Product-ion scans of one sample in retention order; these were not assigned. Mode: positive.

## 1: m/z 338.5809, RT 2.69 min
mz, I(rel)
116.9808, 0.09
131.0703, 0.09
151.0462, 0.11
161.0074, 0.08
179.0196, 0.13
192.9982, 0.09
200.9704, 0.11
204.0100, 0.09
205.0374, 0.09
219.0046, 0.08
233.0829, 0.10
237.0304, 0.09
239.1788, 0.08
247.0255, 0.08
264.0427, 0.09
271.0605, 1.00
272.0704, 0.21
283.7729, 0.14
292.0309, 0.10
295.9063, 0.09
307.0909, 0.13
308.9119, 0.08
309.0020, 0.09
313.9302, 0.11
323.0471, 0.08
325.0984, 0.08
326.0582, 0.09
327.0700, 0.13

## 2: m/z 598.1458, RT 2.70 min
mz, I(rel)
131.0605, 0.03
158.9985, 0.04
203.0250, 0.03
271.0597, 1.00
272.0598, 0.13
273.0649, 0.07
293.0405, 0.05
327.0146, 0.09
331.0959, 0.04
337.1048, 0.06
344.9703, 0.03
345.0264, 0.19
363.0391, 0.22
364.0373, 0.03
368.0498, 0.04
412.9942, 0.03
423.0610, 0.03
433.1167, 0.17
434.1185, 0.05
437.1273, 0.04
444.0047, 0.03
444.0843, 0.06
472.7061, 0.03
565.9717, 0.03
579.1637, 0.17
580.1785, 0.05
595.1677, 0.03
598.1415, 0.17

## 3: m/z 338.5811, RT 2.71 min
mz, I(rel)
84.9599, 0.21
110.0369, 0.16
127.0361, 0.14
129.0114, 0.13
140.9849, 0.11
145.0100, 0.12
158.9927, 0.11
176.9896, 0.16
187.0282, 0.13
189.0593, 0.13
207.0731, 0.17
219.0163, 0.26
258.0891, 0.15
271.0609, 1.00
280.9774, 0.17
287.0451, 0.15
291.0117, 0.14
299.8961, 0.11
309.0643, 0.23
314.9280, 0.23
317.0475, 0.14
318.0733, 0.13
318.9021, 0.14
327.0738, 0.26
328.0696, 0.16
329.1071, 0.15
333.0098, 0.13
337.0532, 0.17

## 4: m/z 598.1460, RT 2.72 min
mz, I(rel)
175.1394, 0.12
219.1754, 0.12
271.0583, 1.00
272.0627, 0.18
283.0653, 0.14
287.0533, 0.23
293.0369, 0.19
303.0922, 0.25
328.1223, 0.11
328.9944, 0.11
337.1053, 0.55
338.1075, 0.17
346.0210, 0.12
363.0419, 0.26
374.9540, 0.11
384.9619, 0.12
392.3534, 0.12
433.1129, 0.31
464.4906, 0.11
471.0561, 0.14
513.0942, 0.19
522.9897, 0.13
537.4966, 0.16
544.7018, 0.12
551.1663, 0.11
552.1231, 0.11
580.1766, 0.13
598.1384, 0.17

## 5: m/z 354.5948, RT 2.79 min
mz, I(rel)
85.0228, 0.07
129.0517, 0.06
145.0536, 0.06
145.0964, 0.06
153.0178, 0.12
177.0531, 0.17
178.0602, 0.05
182.9935, 0.07
202.0423, 0.05
215.0267, 0.10
219.0184, 0.14
234.9865, 0.06
237.0245, 0.14
252.0462, 0.09
257.0590, 0.07
261.0537, 0.08
303.0893, 0.30
304.0818, 0.05
307.1037, 0.06
324.9785, 0.06
325.0736, 0.57
325.2732, 0.07
327.0859, 0.06
330.1175, 0.05
334.0825, 0.34
335.0864, 0.05
343.0865, 1.00
344.0948, 0.10

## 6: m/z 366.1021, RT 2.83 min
mz, I(rel)
124.9908, 0.04
129.0536, 0.05
143.0025, 0.08
153.0174, 0.29
177.0089, 0.04
177.0531, 0.24
179.0321, 0.07
182.9968, 0.05
185.0128, 0.04
201.0092, 0.11
203.0231, 0.10
207.0638, 0.11
219.0165, 0.12
221.0284, 0.06
237.0313, 0.07
251.0224, 0.05
259.0464, 0.05
261.0521, 0.05
287.0456, 0.05
301.0689, 0.12
303.0840, 0.47
304.0897, 0.11
325.0755, 0.88
334.0289, 0.07
334.0842, 0.59
335.0821, 0.07
343.0857, 1.00
359.0411, 0.07

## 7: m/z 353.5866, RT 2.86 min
mz, I(rel)
98.9780, 0.09
147.0485, 0.14
161.0158, 0.17
170.9899, 0.11
177.0068, 0.17
180.0354, 0.11
185.0108, 0.22
187.0280, 0.10
200.9852, 0.16
201.0043, 0.25
202.9989, 0.09
203.0239, 0.11
219.0419, 0.09
237.0313, 0.16
258.0501, 0.24
273.0236, 0.16
276.9965, 0.10
286.0478, 0.52
292.0988, 0.11
300.9121, 0.09
301.0720, 1.00
302.0740, 0.27
309.1319, 0.09
325.1051, 0.09
333.0798, 0.22
342.0753, 0.15
343.0926, 0.09
347.1095, 0.10

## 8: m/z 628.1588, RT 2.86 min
mz, I(rel)
85.0287, 0.03
258.0536, 0.03
286.0504, 0.24
287.0492, 0.02
301.0247, 0.03
301.0711, 1.00
302.0739, 0.22
303.0833, 0.05
323.0521, 0.03
331.1018, 0.05
342.0078, 0.04
357.0292, 0.09
359.2669, 0.02
360.0226, 0.03
361.0229, 0.02
375.0384, 0.28
376.0367, 0.02
378.0209, 0.02
393.0509, 0.30
394.0552, 0.04
417.0487, 0.03
447.0511, 0.02
463.1243, 0.21
501.0725, 0.04
609.1826, 0.14
610.1872, 0.08
611.1967, 0.04
628.1577, 0.17

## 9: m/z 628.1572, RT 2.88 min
mz, I(rel)
85.0270, 0.12
123.1192, 0.07
229.0746, 0.07
233.1152, 0.09
240.0717, 0.06
241.9137, 0.07
247.0125, 0.07
286.0461, 0.27
301.0701, 1.00
302.0735, 0.17
303.0853, 0.14
304.0836, 0.07
323.0498, 0.07
323.2513, 0.11
331.0964, 0.11
341.2660, 0.09
357.0283, 0.06
375.0415, 0.30
378.0182, 0.07
393.0569, 0.13
463.1381, 0.23
464.1269, 0.08
465.1250, 0.10
544.4987, 0.07
580.1740, 0.06
609.1828, 0.07
610.1525, 0.07
628.1582, 0.19

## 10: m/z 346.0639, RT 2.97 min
mz, I(rel)
138.1007, 0.18
142.9998, 0.23
149.0600, 0.20
176.0366, 0.20
185.0068, 0.19
193.0393, 0.25
201.0833, 0.19
203.0062, 0.19
205.1221, 0.31
216.0353, 0.20
219.0122, 0.19
225.0628, 0.19
229.0452, 0.19
260.0378, 0.20
261.0233, 0.19
274.0477, 0.20
279.0269, 0.25
289.0274, 0.22
300.0965, 0.20
300.1270, 0.21
301.0321, 0.20
303.0313, 0.21
315.1239, 0.29
316.2668, 0.22
324.0691, 0.47
332.0468, 0.22
333.0670, 0.43
346.0630, 1.00

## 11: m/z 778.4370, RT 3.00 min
mz, I(rel)
141.1009, 0.01
170.0633, 0.01
195.1128, 0.01
198.1266, 0.01
208.0741, 0.02
210.1574, 0.01
212.1394, 0.01
213.1438, 0.02
237.1335, 0.03
334.1873, 0.02
393.1662, 0.01
423.2139, 0.02
449.1343, 0.02
480.2440, 0.02
492.2671, 0.02
520.2571, 0.01
582.3693, 0.01
661.0999, 0.02
665.3712, 0.01
665.4213, 0.02
679.4013, 0.02
750.4389, 0.02
751.4408, 0.02
761.4041, 0.02
762.3924, 0.01
775.3400, 0.01
776.2514, 0.02
778.4349, 1.00

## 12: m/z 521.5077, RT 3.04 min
mz, I(rel)
99.0460, 0.09
106.0724, 0.09
118.9633, 0.09
147.0435, 0.17
175.0407, 0.27
207.0661, 1.00
219.1705, 0.10
294.0753, 0.14
312.1548, 0.10
327.2901, 0.09
339.1108, 0.09
342.1417, 0.10
345.3011, 0.12
365.1652, 0.09
369.1190, 0.09
379.0776, 0.09
388.7708, 0.09
428.3566, 0.10
453.1358, 0.09
496.1284, 0.10
498.4953, 0.21
501.1556, 0.12
507.5016, 0.53
507.7698, 0.09
507.9993, 0.12
510.0181, 0.09
518.9878, 0.08
519.3165, 0.10

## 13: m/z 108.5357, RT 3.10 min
mz, I(rel)
87.0018, 1.00
95.0120, 0.64
96.0103, 0.54

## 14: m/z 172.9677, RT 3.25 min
mz, I(rel)
104.0028, 0.10
132.0058, 0.54
138.9869, 0.11
148.0188, 0.17
149.0112, 0.08
150.0141, 1.00
157.9671, 0.09
158.0834, 0.09
162.0079, 0.38

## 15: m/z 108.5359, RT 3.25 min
mz, I(rel)
87.0034, 0.09
87.2693, 0.05
95.9941, 0.09
96.0083, 0.08
97.5171, 0.20
98.5111, 1.00
100.3067, 0.05
103.5042, 0.11
106.5393, 0.15

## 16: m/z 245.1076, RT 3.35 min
mz, I(rel)
93.0704, 0.08
102.9724, 0.07
120.0512, 0.08
130.0738, 0.05
133.0285, 0.05
149.0119, 0.06
158.0650, 0.08
164.0770, 0.11
165.0360, 0.05
167.0227, 0.06
176.0367, 0.07
179.0666, 0.05
186.0046, 0.04
189.0586, 0.19
190.0559, 0.08
191.0233, 0.05
200.9483, 0.09
210.0665, 0.06
220.0123, 0.04
220.9536, 0.05
226.2078, 0.08
226.9281, 0.06
230.0915, 0.07
232.0787, 0.08
234.9552, 0.07
235.0522, 0.08
239.1047, 0.07
245.1090, 1.00

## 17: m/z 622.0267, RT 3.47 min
mz, I(rel)
135.1105, 0.06
207.0675, 0.10
219.1307, 0.09
269.9389, 0.08
309.9584, 0.05
313.2053, 0.06
325.1146, 0.14
364.2589, 0.05
370.0847, 0.05
411.1562, 0.08
427.1263, 0.05
435.1092, 0.06
450.1730, 0.05
456.9116, 0.05
457.9792, 0.05
461.1819, 0.05
463.1409, 0.06
478.0173, 0.06
505.4540, 0.07
525.2402, 0.05
527.8300, 0.05
538.3203, 0.06
558.0140, 0.08
573.1976, 0.06
596.0613, 0.06
598.3225, 0.06
613.1140, 0.07
622.0276, 1.00

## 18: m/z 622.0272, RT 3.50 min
mz, I(rel)
167.1043, 0.04
201.1691, 0.05
269.9440, 0.05
289.9258, 0.04
298.9302, 0.05
307.0715, 0.05
313.8647, 0.05
320.8714, 0.06
343.0879, 0.06
374.9518, 0.04
414.4270, 0.05
415.1634, 0.04
434.2001, 0.04
448.9021, 0.05
462.8071, 0.06
484.1544, 0.05
494.1970, 0.05
499.3973, 0.05
511.1790, 0.05
533.2755, 0.04
540.0107, 0.09
558.0134, 0.10
558.8516, 0.07
574.1606, 0.05
619.1866, 0.09
619.2719, 0.11
620.1893, 0.08
622.0255, 1.00

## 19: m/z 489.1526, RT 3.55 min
mz, I(rel)
93.0560, 0.09
106.0518, 0.09
129.0492, 0.09
151.0827, 0.10
151.1500, 0.11
177.0541, 0.22
242.0805, 1.00
259.0865, 0.11
316.1107, 0.11
330.0761, 0.09
350.8730, 0.10
355.1829, 0.10
368.8906, 0.30
373.9380, 0.09
385.0503, 0.11
395.0620, 0.12
410.8466, 0.10
416.1426, 0.11
428.8535, 0.27
429.8629, 0.10
441.1161, 0.11
446.8623, 0.10
447.8639, 0.16
452.0469, 0.10
464.8884, 0.11
480.1443, 0.48
487.1634, 0.17
489.1557, 0.83

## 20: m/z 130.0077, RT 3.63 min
mz, I(rel)
78.9959, 0.37
97.0086, 0.18
104.0309, 0.23
106.9921, 0.45
115.0179, 0.16
120.0205, 0.35
122.0175, 0.11
125.0020, 0.38
127.0106, 0.26
130.0092, 1.00

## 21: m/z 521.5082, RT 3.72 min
mz, I(rel)
128.0414, 0.08
175.0600, 0.07
188.9866, 0.06
219.1752, 0.07
231.0575, 0.09
247.9359, 0.07
248.9492, 0.06
274.0701, 1.00
275.0740, 0.15
276.0685, 0.10
360.9001, 0.06
366.8663, 0.06
368.9175, 0.06
389.8109, 0.06
395.4773, 0.08
407.0389, 0.09
419.0372, 0.07
446.8677, 0.07
467.8013, 0.08
468.0508, 0.09
470.1828, 0.06
487.1400, 0.10
498.4917, 0.24
498.9890, 0.08
507.4923, 0.25
510.0222, 0.11
510.2010, 0.07
512.5584, 0.07

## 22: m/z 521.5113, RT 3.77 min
mz, I(rel)
108.0545, 0.12
133.0599, 0.12
145.0934, 0.10
151.0370, 0.12
159.0516, 0.13
228.0674, 0.11
249.1741, 0.11
252.0401, 0.10
259.0882, 0.11
274.0406, 0.12
274.0723, 1.00
275.0660, 0.14
275.1002, 0.12
286.0721, 0.10
297.0877, 0.10
321.9128, 0.10
332.8850, 0.11
337.8772, 0.12
406.9005, 0.15
413.9008, 0.12
416.6752, 0.12
421.2704, 0.11
423.3737, 0.11
434.7936, 0.13
463.8222, 0.12
488.5972, 0.14
507.4945, 0.29
517.0079, 0.12

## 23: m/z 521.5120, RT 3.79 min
mz, I(rel)
230.8638, 0.17
244.9866, 0.12
247.0785, 0.11
255.0333, 0.12
259.0915, 0.13
270.7350, 0.17
274.0687, 1.00
275.0845, 0.17
286.0657, 0.15
325.1045, 0.14
344.0705, 0.13
366.8642, 0.13
396.8721, 0.11
409.1132, 0.13
412.2001, 0.15
433.1797, 0.14
447.3254, 0.11
452.9388, 0.17
467.2916, 0.14
481.8550, 0.12
488.7916, 0.17
498.4894, 0.66
499.0084, 0.15
505.1709, 0.17
507.5018, 0.48
509.7823, 0.15
510.4933, 0.13
516.5175, 0.16

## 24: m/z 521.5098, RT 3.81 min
mz, I(rel)
132.0629, 0.17
145.0569, 0.22
171.0325, 0.13
176.1060, 0.18
177.0546, 0.15
192.0069, 0.12
207.0686, 0.12
243.9469, 0.16
274.0721, 1.00
275.0759, 0.15
295.1596, 0.15
320.6627, 0.12
329.1405, 0.13
332.0907, 0.14
339.0887, 0.12
340.8830, 0.13
349.3101, 0.15
433.9484, 0.12
457.8346, 0.13
468.0589, 0.15
477.1791, 0.13
498.4941, 0.93
499.4914, 0.22
507.2954, 0.14
507.4998, 0.50
508.0009, 0.18
512.6591, 0.15
519.0206, 0.18

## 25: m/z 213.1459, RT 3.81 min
mz, I(rel)
84.9590, 0.04
99.9813, 0.05
125.9837, 0.13
133.9786, 0.09
142.9788, 0.05
143.9895, 0.06
149.0154, 0.07
150.0663, 0.03
151.9864, 0.07
152.9824, 0.05
153.0974, 0.03
158.0763, 0.05
163.9649, 0.04
171.0688, 0.07
173.9601, 0.07
190.9202, 0.07
203.0101, 0.06
210.0416, 0.05
213.1468, 1.00

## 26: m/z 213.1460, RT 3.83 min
mz, I(rel)
84.9610, 0.14
89.0603, 0.07
92.0580, 0.04
125.9872, 0.06
134.9883, 0.07
142.9796, 0.13
143.9926, 0.11
145.9933, 0.06
162.0066, 0.07
170.9679, 0.05
172.9442, 0.04
172.9684, 0.13
189.9958, 0.03
191.0598, 0.05
201.1082, 0.08
213.1457, 1.00

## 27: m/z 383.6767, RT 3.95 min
mz, I(rel)
130.0647, 0.07
173.0529, 0.06
197.0537, 0.07
203.0328, 0.05
210.0515, 0.07
238.0604, 0.08
242.0829, 0.06
257.0090, 0.07
262.1046, 0.05
266.0323, 0.06
271.1212, 0.05
282.0240, 0.07
282.0692, 0.07
299.9045, 0.05
306.9058, 0.08
313.1414, 0.12
315.1145, 0.09
315.1930, 0.06
332.8926, 0.06
341.1239, 0.09
346.6724, 0.08
359.0248, 0.07
360.3894, 0.05
364.1115, 0.07
365.1213, 0.08
374.6714, 0.16
377.1625, 0.07
383.6786, 1.00

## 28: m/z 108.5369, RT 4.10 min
mz, I(rel)
77.9981, 0.12
86.5043, 0.19
95.5217, 0.11
96.0106, 0.20
97.5243, 0.17
98.5114, 1.00
105.0142, 0.08

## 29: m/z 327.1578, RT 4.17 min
mz, I(rel)
132.9228, 0.34
177.0871, 0.27
181.0624, 0.23
182.0758, 0.33
201.1052, 0.53
228.0727, 0.53
229.0886, 0.25
235.9127, 0.32
239.0696, 0.31
239.0977, 0.29
244.9139, 0.31
253.1025, 0.29
253.8676, 0.32
254.0584, 0.24
259.0924, 0.30
260.9180, 0.33
263.9095, 0.85
264.8822, 0.38
270.0792, 0.31
271.0927, 0.68
275.0010, 0.29
278.0986, 0.25
285.0783, 0.30
285.1082, 1.00
287.9333, 0.24
288.0380, 0.31
297.0624, 0.30
299.0587, 0.27

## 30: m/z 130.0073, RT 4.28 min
mz, I(rel)
78.9987, 0.12
86.0183, 0.19
86.0981, 0.15
90.9457, 0.12
102.0117, 0.38
114.9689, 0.18
120.0239, 0.29
122.0213, 0.22
130.0062, 1.00

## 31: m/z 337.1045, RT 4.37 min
mz, I(rel)
81.0327, 0.09
85.0647, 0.05
149.9852, 0.04
163.0618, 0.04
164.0469, 0.04
168.8692, 0.05
190.1159, 0.03
222.9448, 0.05
258.9732, 0.04
259.1215, 0.03
260.9139, 0.03
271.1209, 0.18
276.9071, 0.11
282.8920, 0.06
289.0717, 0.04
289.1259, 0.04
293.0356, 0.03
294.9174, 0.17
296.8894, 0.05
300.1077, 0.07
308.8772, 0.04
308.9054, 0.11
312.1590, 0.05
317.0911, 0.06
320.3197, 0.03
320.9240, 0.04
330.9494, 0.04
337.1060, 1.00

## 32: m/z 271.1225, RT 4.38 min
mz, I(rel)
122.0594, 0.06
147.0463, 0.06
183.0671, 0.09
207.0161, 0.05
208.0887, 0.08
216.9317, 0.04
225.2108, 0.07
227.0919, 0.05
228.0633, 0.05
229.9061, 0.05
231.0903, 0.07
234.9454, 0.08
236.0260, 0.08
241.0570, 0.05
248.0275, 0.06
253.0944, 0.05
254.0895, 0.04
255.0762, 0.05
257.0363, 0.05
257.0665, 1.00
257.3252, 0.04
258.0747, 0.21
259.1197, 0.10
261.0745, 0.05
267.9171, 0.07
269.0787, 0.04
271.1205, 0.05

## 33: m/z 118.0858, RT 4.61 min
mz, I(rel)
115.5163, 0.10
118.0861, 1.00

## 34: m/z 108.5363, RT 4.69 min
mz, I(rel)
87.0038, 0.22
96.0084, 0.34
97.5087, 0.09
98.5117, 1.00
105.0137, 0.12

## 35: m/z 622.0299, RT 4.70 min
mz, I(rel)
105.0701, 0.06
134.9645, 0.06
176.0696, 0.06
231.9242, 0.07
283.1052, 0.06
298.1071, 0.07
351.9640, 0.11
365.1339, 0.08
390.3478, 0.06
391.8520, 0.06
393.9401, 0.07
442.9114, 0.07
446.8510, 0.07
449.8216, 0.09
457.0936, 0.06
477.3348, 0.07
502.8574, 0.08
503.8279, 0.06
508.7593, 0.07
515.7772, 0.06
538.2378, 0.06
540.0129, 0.14
553.7730, 0.06
601.8204, 0.08
606.2162, 0.06
613.0382, 0.06
616.7209, 0.07
622.0300, 1.00

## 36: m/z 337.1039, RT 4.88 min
mz, I(rel)
135.0223, 0.04
160.9126, 0.05
231.0552, 0.04
243.0530, 0.03
251.0252, 0.04
269.0304, 0.04
269.9041, 0.04
269.9271, 0.11
276.0667, 0.05
276.8859, 0.05
277.9013, 0.04
294.9146, 0.14
298.9546, 0.06
299.0854, 0.04
301.9485, 0.07
303.1079, 0.04
303.9308, 0.05
312.9290, 0.09
313.0655, 0.04
313.2125, 0.03
314.9248, 0.07
315.1180, 0.05
319.2165, 0.03
324.8989, 0.04
327.9072, 0.03
331.9404, 0.04
335.2114, 0.07
337.1048, 1.00

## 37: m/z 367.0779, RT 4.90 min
mz, I(rel)
122.0614, 0.06
137.0284, 0.04
177.0268, 0.04
192.9342, 0.06
214.0329, 0.03
217.0396, 0.03
235.1027, 0.03
281.9272, 0.03
289.2462, 0.04
318.8773, 0.06
319.2022, 0.10
337.8746, 0.06
339.0628, 0.06
339.6588, 0.06
347.0606, 0.05
357.0063, 0.06
357.2316, 0.03
357.3874, 0.05
365.1355, 0.24
365.1887, 0.04
365.2449, 0.08
367.0781, 1.00

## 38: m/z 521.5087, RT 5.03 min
mz, I(rel)
166.0236, 0.13
268.8782, 0.13
320.8847, 0.16
346.0034, 0.13
351.1091, 0.15
357.1276, 0.15
390.8691, 0.13
398.0103, 0.18
406.8688, 0.14
434.4419, 0.15
434.9678, 0.14
442.0845, 0.14
444.8809, 0.16
447.8441, 0.13
449.1254, 0.12
455.3069, 0.13
460.3473, 0.13
479.9001, 0.16
480.8773, 0.13
486.8323, 0.16
498.4923, 0.39
498.5252, 0.27
498.9939, 0.29
499.8212, 0.14
507.4956, 1.00
507.5501, 0.13
508.4908, 0.12
510.7141, 0.15

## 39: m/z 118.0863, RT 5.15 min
mz, I(rel)
105.5198, 0.23
115.5036, 0.25
118.0841, 1.00

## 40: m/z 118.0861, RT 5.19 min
mz, I(rel)
96.9989, 0.12
118.0858, 1.00

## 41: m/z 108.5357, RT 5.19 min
mz, I(rel)
87.0033, 0.84
90.9492, 0.37
95.0142, 0.59
95.0305, 0.29
96.0102, 1.00
99.0145, 0.53

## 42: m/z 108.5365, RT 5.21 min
mz, I(rel)
87.0059, 1.00
95.0109, 0.25
98.0143, 0.49

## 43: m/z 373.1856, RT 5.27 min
mz, I(rel)
101.0594, 0.06
111.0436, 0.36
119.0463, 0.05
169.0141, 0.11
169.0901, 0.10
187.0973, 0.42
188.0999, 0.06
197.0100, 0.12
198.0090, 0.05
227.1269, 0.05
239.9053, 0.07
271.9265, 0.05
295.2607, 0.05
312.0353, 0.07
312.0785, 0.06
317.0632, 0.09
327.0484, 0.42
327.1579, 0.06
328.0462, 0.09
330.0336, 0.07
331.0728, 0.06
337.8739, 0.05
342.0774, 0.15
343.0860, 0.05
345.0618, 1.00
346.0640, 0.15
360.0830, 0.20
373.1839, 0.90

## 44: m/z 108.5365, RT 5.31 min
mz, I(rel)
86.9926, 0.92
87.0078, 0.97
88.0249, 1.00
96.0113, 0.70
98.0144, 0.32
101.9212, 0.86
103.9939, 0.92

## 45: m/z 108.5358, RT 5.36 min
mz, I(rel)
86.0085, 0.11
87.0035, 1.00
87.0796, 0.05
87.1006, 0.04
95.0107, 0.11
96.0096, 0.37
96.8595, 0.08
98.0129, 0.07
99.0166, 0.18
99.9479, 0.08
100.1149, 0.03

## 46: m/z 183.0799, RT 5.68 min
mz, I(rel)
92.8937, 0.12
97.9639, 0.16
101.9270, 0.12
105.0322, 1.00
106.0279, 0.20
113.9621, 0.12
119.9584, 0.12
142.9650, 0.08
142.9861, 0.15
154.9576, 0.10
155.9741, 0.11
159.9685, 0.50
161.0349, 0.14
162.0123, 0.21
171.0586, 0.12
176.9839, 0.11
177.0903, 0.05
177.9698, 0.19
183.0774, 0.95

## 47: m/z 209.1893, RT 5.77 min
mz, I(rel)
83.0499, 0.11
84.9568, 0.13
95.0873, 0.10
109.0993, 0.11
113.0969, 0.11
125.1005, 0.20
125.9869, 0.25
140.0067, 0.21
143.9964, 0.60
149.0617, 0.15
151.0742, 0.15
153.1314, 0.10
156.9748, 0.16
162.0072, 0.36
165.0105, 0.20
170.0241, 0.12
174.9831, 0.31
184.9687, 0.29
185.0233, 0.16
191.1765, 0.14
193.9725, 0.18
194.0355, 0.10
194.0528, 0.11
199.0285, 0.23
199.0703, 0.22
203.0013, 0.11
204.9721, 0.13
209.1885, 1.00

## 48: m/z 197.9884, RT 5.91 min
mz, I(rel)
116.9758, 0.10
138.9640, 0.09
151.0545, 0.16
156.9598, 0.19
157.9959, 0.12
158.9690, 0.29
164.0577, 0.13
169.9903, 0.10
172.0739, 0.15
174.9716, 1.00
175.9705, 0.09
176.0143, 0.09
176.1210, 0.18
177.0576, 0.10
179.1140, 0.09
179.9857, 0.08
185.0476, 0.12
188.0515, 0.14
197.9914, 0.09

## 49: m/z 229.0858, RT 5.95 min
mz, I(rel)
84.0819, 0.05
115.0513, 0.04
129.0652, 0.05
131.0495, 0.04
136.9326, 0.03
150.0178, 0.03
155.0581, 0.07
160.0473, 0.04
165.0388, 0.04
169.9745, 0.03
171.0347, 0.03
173.0608, 0.06
175.0397, 0.25
175.9813, 0.03
177.9766, 0.03
181.9359, 0.06
186.9605, 0.09
192.1815, 0.05
199.0532, 0.11
199.9213, 0.04
200.9543, 0.04
201.2339, 0.02
204.9711, 0.08
209.9545, 0.05
212.9571, 0.04
213.0546, 0.12
223.9420, 0.06
229.0850, 1.00

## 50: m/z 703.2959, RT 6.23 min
mz, I(rel)
469.1462, 0.03
483.1696, 0.04
484.1649, 0.04
485.1639, 0.04
486.1785, 0.03
496.1639, 0.03
497.1825, 0.08
498.1794, 0.06
511.1912, 0.03
515.1965, 0.04
538.3174, 0.04
556.1985, 0.03
557.2139, 0.03
558.2263, 0.03
573.2064, 0.03
574.1979, 0.03
631.2368, 0.04
657.2658, 0.06
658.2556, 0.11
660.2705, 0.05
674.2677, 0.04
675.2663, 0.03
685.3060, 0.04
686.2762, 0.03
699.3549, 0.13
700.3677, 0.25
701.3584, 0.08
703.2979, 1.00

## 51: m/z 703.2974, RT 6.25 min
mz, I(rel)
358.6576, 0.02
469.1533, 0.02
470.1397, 0.02
497.1807, 0.07
525.1808, 0.03
532.7386, 0.02
537.3038, 0.02
538.3036, 0.03
542.1946, 0.02
555.1881, 0.03
556.1961, 0.02
559.1946, 0.02
578.5694, 0.02
602.8613, 0.02
629.2235, 0.04
630.2175, 0.03
631.2394, 0.05
657.2606, 0.10
658.2561, 0.14
659.2551, 0.04
660.2680, 0.03
674.2352, 0.02
675.2589, 0.02
699.3530, 0.11
700.2941, 0.04
700.3642, 0.46
701.3535, 0.14
703.2966, 1.00

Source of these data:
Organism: Citrus sinensis
Instrument: maXis 4G
Preparation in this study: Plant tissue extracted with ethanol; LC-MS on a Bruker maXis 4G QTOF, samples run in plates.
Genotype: rootstock: Sour Orange
Hlb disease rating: 4
Material: Leaf
Health: Sick
Strain: Parson Brown
Study: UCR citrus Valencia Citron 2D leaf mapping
